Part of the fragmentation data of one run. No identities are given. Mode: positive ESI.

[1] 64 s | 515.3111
<mz>59.063 101.104 101.110 263.128 274.265 274.283 351.096 455.233 456.289 515.310</mz>
<rel>91 6 24 20 10 15 40 7 13 999</rel>

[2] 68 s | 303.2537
<mz>59.064 85.065 103.072 109.103 127.110 136.941 138.942 145.124 147.083 152.118 187.111 198.104 199.982 227.158 229.179 242.997 243.209 244.118 247.198 250.259 257.232 268.178 285.166 285.191 286.191 286.217 286.249 303.254</mz>
<rel>161 96 301 999 295 163 185 756 127 129 143 196 99 158 211 326 163 381 658 165 420 228 118 354 295 177 118 898</rel>

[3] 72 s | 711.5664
<mz>313.234 313.319 314.322 614.478 711.562</mz>
<rel>51 999 38 20 190</rel>

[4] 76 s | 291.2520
<mz>57.073 59.064 71.090 89.061 99.047 116.023 133.066 133.083 133.096 141.087 151.097 171.108 199.149 232.172 238.016 249.112 255.205 256.163 256.178 273.188 273.229 274.167 274.186 274.215 291.256</mz>
<rel>164 64 84 438 17 18 135 87 19 119 547 22 24 25 103 26 53 27 134 55 152 55 304 83 999</rel>

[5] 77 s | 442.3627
<mz>59.062 88.109 88.121 119.084 133.063 135.087 198.995 263.129 301.129 341.213 349.227 382.274 397.195 397.213 425.336 442.357</mz>
<rel>124 14 14 8 22 13 22 52 7 36 14 68 87 123 64 999</rel>

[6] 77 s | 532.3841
<mz>57.074 88.112 89.063 133.079 133.089 165.090 184.072 209.120 223.148 233.189 253.148 277.216 315.185 321.229 363.179 381.196 403.224 403.241 441.220 473.188 473.216 515.260 515.320 515.361 530.712 532.381</mz>
<rel>7 8 17 8 20 29 85 11 10 19 13 58 26 9 12 29 26 42 7 27 16 11 17 273 15 999</rel>

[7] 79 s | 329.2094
<mz>57.069 59.059 81.067 88.114 95.082 98.984 104.991 122.105 125.057 162.138 171.099 174.987 176.983 186.109 187.116 226.114 247.001 250.999 251.006 252.995 268.263 270.147 284.179 294.242 312.155 312.188 312.324 329.208</mz>
<rel>16 7 9 7 5 100 21 11 6 7 17 48 7 14 5 8 37 8 39 47 206 17 17 36 9 41 14 999</rel>

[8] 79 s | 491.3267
<mz>59.062 104.105 125.001 166.059 177.032 184.075 350.282 431.111 473.321 491.325</mz>
<rel>20 42 7 16 37 82 23 19 20 999</rel>

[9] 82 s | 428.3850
<mz>59.063 74.099 88.112 88.118 89.061 102.133 117.068 120.095 121.107 133.063 249.122 263.122 264.274 271.165 277.207 327.107 356.327 392.317 410.373 411.216 411.252 428.389</mz>
<rel>235 5 31 14 6 28 10 24 14 7 10 15 10 10 15 33 23 27 12 6 88 999</rel>

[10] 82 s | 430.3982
<mz>59.063 88.111 89.117 123.117 133.065 134.066 174.144 205.095 230.248 249.112 280.129 296.193 312.008 370.045 389.148 394.310 395.282 413.360 430.403</mz>
<rel>166 54 15 6 19 9 21 31 16 26 27 37 38 10 43 43 32 33 999</rel>

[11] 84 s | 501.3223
<mz>59.062 87.069 119.082 122.070 126.037 132.137 380.262 442.238 501.321</mz>
<rel>26 6 5 158 26 11 226 13 999</rel>

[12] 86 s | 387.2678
<mz>59.059 95.086 116.054 131.082 173.130 226.253 238.255 267.159 267.211 284.251 284.287 301.133 304.124 305.136 327.082 327.182 327.202 328.074 328.194 331.136 335.302 352.323 369.257 369.307 370.244 370.326 370.347 387.268</mz>
<rel>10 15 13 11 34 46 14 151 11 271 25 17 12 15 35 21 18 12 12 27 15 27 13 35 66 10 35 999</rel>

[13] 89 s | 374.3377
<mz>59.063 60.084 81.072 88.112 108.094 109.106 117.073 129.088 134.066 143.084 159.121 161.124 163.068 223.131 254.190 265.255 273.170 293.206 330.326 333.193 333.251 339.230 339.280 356.362 357.124 357.200 374.334</mz>
<rel>682 23 53 129 30 61 40 239 25 17 203 121 19 44 23 24 261 100 27 200 27 81 81 41 83 207 999</rel>

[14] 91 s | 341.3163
<mz>59.061 60.049 72.053 88.115 91.054 102.097 123.122 142.154 142.160 165.062 167.085 169.098 170.152 172.165 172.176 181.066 189.126 212.167 215.023 219.006 229.038 268.124 282.054 301.140 306.247 313.322 323.214 323.259</mz>
<rel>73 35 31 51 33 27 50 22 125 151 41 47 179 166 47 49 37 526 79 27 89 59 61 452 46 999 65 211</rel>

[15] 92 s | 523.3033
<mz>124.999 184.073 185.075 505.346 521.707</mz>
<rel>44 999 278 102 22</rel>

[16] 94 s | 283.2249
<mz>57.072 81.072 84.081 96.951 98.976 114.962 139.075 151.027 152.036 153.099 162.982 162.994 171.020 182.071 223.119 236.242 247.242 254.241 265.207 265.229 265.267 266.261 283.223</mz>
<rel>21 18 6 10 27 115 16 34 29 17 26 9 136 9 41 31 11 22 33 67 33 11 999</rel>

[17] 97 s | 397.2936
<mz>59.062 59.071 88.114 101.030 107.087 119.086 133.061 135.079 161.098 165.096 217.121 271.140 271.153 277.197 336.909 337.232 379.314 380.322 397.291</mz>
<rel>68 10 49 26 81 14 30 130 67 118 58 43 293 240 96 241 77 51 999</rel>

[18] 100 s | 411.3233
<mz>59.063 105.065 132.143 133.098 149.017 291.154 293.178 351.212 352.215 353.210 411.321</mz>
<rel>267 34 51 25 27 56 393 304 62 83 999</rel>

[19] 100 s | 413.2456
<mz>59.061 133.061 279.126 293.178 294.182 295.213 301.139 331.143 333.279 353.204 368.310</mz>
<rel>116 47 35 999 56 25 35 40 65 258 62</rel>

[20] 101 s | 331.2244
<mz>59.062 65.038 91.055 92.058 98.980 98.989 149.023 150.029 150.946 158.099 176.987 201.110 205.082 206.090 239.069 239.231 257.248 271.113 272.161 313.262 313.278 314.149 314.237 331.223</mz>
<rel>13 9 65 61 13 45 103 79 21 11 7 16 30 51 9 39 14 19 28 5 10 145 15 999</rel>

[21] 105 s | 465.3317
<mz>59.062 119.086 186.994 220.124 235.141 235.153 301.142 313.137 315.167 331.143 405.207 447.371 465.334</mz>
<rel>388 9 19 11 22 29 48 8 19 14 14 23 999</rel>

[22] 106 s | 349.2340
<mz>59.061 71.062 84.082 119.039 136.059 137.070 149.016 201.965 221.126 229.989 236.148 244.883 265.169 286.897 305.193 308.160 308.320 349.235</mz>
<rel>20 39 8 10 11 38 6 20 21 28 58 15 31 24 16 114 33 999</rel>

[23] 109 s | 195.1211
<mz>70.065 89.066 112.994 116.967 135.047 135.098 136.045 136.090 153.065 158.999 178.107 195.119</mz>
<rel>82 155 140 107 38 38 268 191 41 124 131 999</rel>

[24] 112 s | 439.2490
<mz>59.063 101.026 107.087 119.080 119.088 129.053 133.064 135.079 149.093 159.116 175.111 177.124 199.109 205.123 207.099 239.146 240.164 256.966 263.128 305.176 319.183 319.199 341.260 379.154 379.225 404.318 422.357 439.250</mz>
<rel>35 13 29 14 16 22 63 117 20 37 39 22 14 14 58 18 20 16 74 65 35 49 12 38 13 26 119 999</rel>

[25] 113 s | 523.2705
<mz>59.063 104.108 105.110 184.074 185.077 340.301 504.353 505.350 521.682 523.270</mz>
<rel>136 60 15 323 89 18 33 132 17 999</rel>

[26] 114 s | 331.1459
<mz>59.066 91.055 92.061 98.985 119.086 149.021 150.027 205.098 206.092 208.124 220.124 223.147 235.147 237.166 239.233 281.105 296.262 313.135 313.255 314.150 331.141</mz>
<rel>26 63 57 28 21 98 64 115 35 24 870 59 999 59 38 55 34 63 41 187 209</rel>

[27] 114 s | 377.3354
<mz>59.062 81.073 98.977 117.066 217.040 217.055 256.964 261.044 317.013 317.033 317.125</mz>
<rel>287 32 28 31 31 125 999 148 62 38 51</rel>

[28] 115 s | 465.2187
<mz>59.063 119.085 131.086 147.080 149.051 167.061 197.075 209.132 220.127 223.139 225.061 235.146 237.166 281.110 299.119 301.137 313.115 313.132 325.220 331.147 382.215 447.339 448.246</mz>
<rel>382 58 38 27 41 22 86 24 285 96 169 999 205 112 106 150 30 67 30 632 43 47 65</rel>

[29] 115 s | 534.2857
<mz>88.111 104.107 119.085 129.062 133.065 146.980 243.113 249.111 256.262 263.146 329.290 383.184 383.200 395.949 397.160 397.203 431.235 474.261 475.272 517.254 517.331 534.284</mz>
<rel>21 33 263 21 42 53 29 76 48 37 25 36 27 36 46 82 38 236 673 999 31 393</rel>

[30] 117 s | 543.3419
<mz>59.064 122.076 325.221 439.164 461.218 483.191 483.220 487.159 543.342</mz>
<rel>106 44 9 10 32 87 32 27 999</rel>

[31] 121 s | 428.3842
<mz>59.063 88.113 271.146 271.155 272.176 285.173 293.181 294.177 294.195 299.060 308.194 309.282 327.068 346.041 368.023 368.169 369.135 383.320 392.309 393.337 410.313 410.347 411.178 411.290 411.307 411.330 411.350 411.372</mz>
<rel>752 105 56 69 48 58 75 52 48 44 56 999 153 61 42 85 47 115 136 51 50 109 65 52 65 52 52 52</rel>

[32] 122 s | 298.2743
<mz>67.057 98.975 149.024 150.026 151.027 157.094 196.918 196.949 197.055 197.126 207.089 207.096 214.958 238.144 239.109 240.171 245.233 256.167 256.195 256.960 256.980 257.097 263.199 280.269 281.163 281.184 281.238 298.277</mz>
<rel>36 36 260 279 449 36 56 41 31 61 105 31 53 34 45 34 148 35 82 167 64 35 47 55 189 55 55 999</rel>

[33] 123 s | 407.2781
<mz>59.060 71.084 111.122 113.129 129.107 149.022 167.036 259.123 261.142 279.155 325.201 325.219 347.247 389.254 389.274 407.284</mz>
<rel>44 107 27 54 87 999 98 82 82 390 183 339 71 97 138 656</rel>

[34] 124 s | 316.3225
<mz>55.058 60.048 71.090 81.071 87.047 88.078 88.113 97.103 109.099 123.113 169.126 220.213 239.238 254.281 256.262 256.955 256.968 263.167 267.230 268.295 272.293 280.300 281.162 298.314 299.227 299.265 299.296 316.321</mz>
<rel>9 24 10 10 26 16 9 13 10 10 14 8 10 11 78 8 13 9 23 33 13 37 15 291 12 32 10 999</rel>

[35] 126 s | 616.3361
<mz>86.071 86.102 133.086 179.112 205.156 343.167 534.338 599.455 616.340</mz>
<rel>104 11 20 11 23 22 18 39 999</rel>

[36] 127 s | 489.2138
<mz>147.020 175.017 241.063 321.028 377.092 433.152 489.219</mz>
<rel>131 47 55 438 999 586 794</rel>

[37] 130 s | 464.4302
<mz>59.062 88.113 171.140 292.291 292.313 303.235 446.313 447.229 447.325 447.338 447.362 447.374 464.428</mz>
<rel>34 447 78 62 22 65 45 103 13 27 27 54 999</rel>

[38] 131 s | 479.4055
<mz>59.063 88.114 89.116 102.123 102.132 332.141 378.206 418.870 479.399</mz>
<rel>80 56 10 11 18 26 49 22 999</rel>

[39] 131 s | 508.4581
<mz>88.112 132.144 214.170 321.026 322.033 323.035 377.089 377.121 378.090 378.112 379.098 399.326 407.198 434.158 435.165 435.228 473.301 491.221 491.318 508.452</mz>
<rel>255 41 21 49 96 161 88 21 254 39 425 60 29 186 289 37 31 999 40 903</rel>

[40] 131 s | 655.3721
<mz>59.064 123.088 125.107 219.176 221.126 226.196 301.157 301.207 314.137 317.112 377.124 507.260 533.165 535.161 551.138 551.207 553.252 579.506 579.524 595.167 595.240 595.335 595.481 597.487 597.531 638.291 638.319 655.379</mz>
<rel>29 33 339 31 8 8 37 14 9 13 8 8 12 14 7 12 8 89 26 9 7 9 22 13 30 33 21 999</rel>

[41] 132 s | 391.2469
<mz>57.072 59.062 71.087 148.989 149.023 167.002 167.031 261.144 279.155</mz>
<rel>21 55 27 44 999 58 136 49 122</rel>

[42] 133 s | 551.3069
<mz>119.086 120.090 121.091 133.064 134.067 236.143 237.166 238.165 265.127 295.197 398.199 399.204 400.216 414.189 491.207 491.266 533.272 533.297 534.285</mz>
<rel>140 109 34 28 25 29 22 34 44 181 29 39 35 34 28 55 34 21 999</rel>

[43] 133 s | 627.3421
<mz>97.077 179.105 219.173 220.170 220.186 301.141 554.253 567.287 610.243 610.371 627.346</mz>
<rel>287 7 103 45 34 101 18 85 25 113 999</rel>

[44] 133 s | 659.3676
<mz>87.056 129.102 129.136 279.161 301.141 597.207 599.162 599.184 642.395 659.374</mz>
<rel>229 999 79 77 161 189 76 114 157 471</rel>

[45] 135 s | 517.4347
<mz>59.064 60.087 119.089 122.073 340.293 361.232 395.199 396.274 396.299 397.185 434.230 437.185 437.235 457.180 457.211 457.246 458.283 459.211 459.254 461.166 482.351 517.431</mz>
<rel>212 8 12 43 45 10 22 24 38 19 11 11 11 46 12 52 41 9 12 64 30 999</rel>

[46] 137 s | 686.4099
<mz>59.063 124.999 149.027 156.115 184.073 279.163 358.279 387.190 391.285 429.251 441.335 503.330 590.335 613.226 626.342 626.487 627.476 645.274 651.322 651.471 669.331 669.416 669.462 669.508</mz>
<rel>54 56 137 62 999 210 54 56 457 118 60 64 69 229 71 249 255 343 73 121 221 172 55 153</rel>

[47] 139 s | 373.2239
<mz>59.064 95.091 123.124 235.145 245.226 246.228 263.243 264.241 271.937 284.254 284.271 290.116 291.136 292.302 295.197 313.219 338.280 338.315 355.214 355.232 355.297 356.124 356.156 356.198 356.222 356.242 356.288 356.327</mz>
<rel>250 57 60 121 191 495 322 806 164 61 68 84 69 62 999 120 435 182 170 68 153 225 77 68 60 68 451 85</rel>

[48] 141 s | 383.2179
<mz>59.063 81.073 93.068 119.085 135.079 157.099 159.021 187.153 195.041 201.128 301.142 301.210 301.225 323.234 365.320</mz>
<rel>31 50 28 203 24 34 25 31 37 25 999 109 29 26 81</rel>

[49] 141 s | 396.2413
<mz>118.124 287.236 295.192 296.202 336.222 355.216 355.254 379.340 396.246</mz>
<rel>28 23 999 29 61 190 43 36 78</rel>

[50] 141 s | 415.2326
<mz>59.063 98.973 119.086 135.082 295.196 296.206 300.293 312.285 313.203 355.217 355.253 357.208 357.358 377.324 397.196 397.304 397.329 398.266 398.313 398.326</mz>
<rel>56 20 256 63 999 72 27 54 45 267 60 38 72 57 42 22 40 38 23 23</rel>

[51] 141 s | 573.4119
<mz>122.075 261.045 261.115 279.165 295.094 295.123 295.142 295.171 317.213 434.294 435.304 453.183 454.179 491.166 511.242 511.252 513.117 513.213 513.317 514.343 529.281 537.218 555.351 555.384 555.407</mz>
<rel>84 98 59 30 140 62 62 47 65 57 57 999 58 40 103 41 82 86 309 185 63 63 128 168 64</rel>

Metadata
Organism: Homo sapiens
Sample: method: positive mode QTOF; time: 24 hours; genotype: TM6SF2 E167K overexpression; medium: delipidated serum DMEM; strain: HuH-7_Lok; treatment: BSA-oleic acid; dose: 200 uM; material: cells
Dataset: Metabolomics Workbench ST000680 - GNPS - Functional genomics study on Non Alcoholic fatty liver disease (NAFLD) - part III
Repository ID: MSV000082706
